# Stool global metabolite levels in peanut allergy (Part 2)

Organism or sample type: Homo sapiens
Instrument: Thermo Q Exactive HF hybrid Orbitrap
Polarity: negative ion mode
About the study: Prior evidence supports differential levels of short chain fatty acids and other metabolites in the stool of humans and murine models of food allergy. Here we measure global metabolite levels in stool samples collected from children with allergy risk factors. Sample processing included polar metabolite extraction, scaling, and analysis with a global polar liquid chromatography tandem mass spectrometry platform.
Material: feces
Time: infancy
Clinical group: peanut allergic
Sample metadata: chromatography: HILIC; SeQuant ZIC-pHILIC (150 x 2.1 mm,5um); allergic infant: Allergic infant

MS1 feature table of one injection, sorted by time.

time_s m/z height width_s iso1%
5 91.0025 1.8e6 8 -
6 89.0387 6.2e5 8 -
6 106.0401 4.1e5 7 -
6 89.0086 4.1e5 12 5
6 209.0662 3.9e5 8 -
7 88.0394 3.2e6 10 1
7 84.0081 1.6e6 9 1
7 176.0712 1.2e6 4 5
7 102.0551 1.0e6 7 -
7 96.9688 8.0e5 5 -
7 179.0556 5.9e5 5 1
7 89.0082 4.4e5 10 4
9 111.0190 1.7e6 14 -
9 87.0442 1.0e6 11 -
9 101.0598 9.1e5 10 2
9 73.0284 7.7e5 13 -
9 114.0551 6.9e5 10 4
9 157.1228 6.3e5 26 6
9 143.1071 5.7e5 17 4
18 91.0210 2.5e6 194 -
23 233.1658 5.7e5 81 10
52 106.0401 4.3e5 20 3
132 93.0335 4.3e5 157 2
133 146.9651 6.3e5 141 -
133 166.0537 5.4e5 145 -
133 188.9389 4.6e5 137 -
143 100.9846 1.1e6 156 -
145 144.9746 7.0e5 149 -
149 94.9795 1.6e6 170 -
162 465.3047 9.1e5 10 22
164 280.1247 5.1e6 16 30
164 481.2995 7.1e5 16 31
166 339.1999 4.2e5 14 17
168 325.1844 2.1e6 13 14
169 283.2644 5.0e6 16 16
169 311.1689 4.8e6 14 12
169 288.1220 4.7e6 14 23
169 297.1531 3.3e6 13 10
169 241.1174 1.5e6 16 20
169 289.1298 9.0e5 16 23
169 248.1253 6.9e5 16 3
169 294.1039 5.2e5 13 29
169 287.1142 5.0e5 16 27
169 307.1298 3.5e5 16 30
171 255.2331 1.6e7 17 16
171 281.2488 1.1e7 17 17
171 271.2281 1.5e6 18 13
171 464.0203 1.1e6 15 12
171 277.1463 9.7e5 17 24
171 295.1114 8.2e5 15 24
171 497.2946 7.7e5 15 29
171 279.2331 5.9e5 15 17
171 308.1376 5.7e5 18 37
171 305.2487 4.2e5 14 16
172 513.2894 2.8e6 15 25
172 397.2053 8.6e5 15 20
172 241.2172 7.6e5 15 17
174 299.2593 1.8e6 15 14
174 227.2014 1.3e6 15 12
174 297.2434 6.7e5 17 18
176 448.0259 1.3e7 14 12
176 515.3051 5.2e6 15 22
176 249.1149 4.0e6 15 19
176 296.1194 2.1e6 15 24
176 256.1227 1.8e6 15 22
176 413.2004 1.2e6 17 23
176 411.1847 9.3e5 14 18
178 529.2846 1.7e6 16 26
178 199.1700 1.2e6 14 10
178 285.1439 9.6e5 17 28
178 257.1758 6.6e5 12 11
179 238.0774 7.6e6 16 19
179 453.2320 2.3e6 16 22
179 239.0754 5.0e5 14 19
179 313.2385 4.7e5 16 19
179 226.0499 3.9e5 9 26
181 226.1121 4.4e7 18 27
181 227.1101 1.7e6 16 17
181 427.1795 1.5e6 18 21
181 308.6518 1.2e6 18 32
181 233.1197 8.9e5 16 23
181 239.0852 4.6e5 18 19
183 213.0860 4.1e6 16 17
183 291.6596 5.9e5 18 33
183 254.1252 4.6e5 19 22
183 226.1731 4.1e5 14 29
183 224.0964 3.9e5 16 31
185 227.1196 4.3e6 16 20
185 297.1272 2.7e6 22 27
185 225.1044 2.1e6 16 18
185 171.1386 6.9e5 12 9
185 315.2540 6.7e5 16 17
186 246.0749 8.8e6 27 20
186 531.3003 4.2e6 14 22
186 255.1331 2.9e6 16 20
186 206.0781 7.8e5 14 20
186 429.1952 7.4e5 20 23
186 247.0728 5.3e5 14 -
188 157.1229 5.3e5 16 11
188 282.1137 4.9e5 11 13
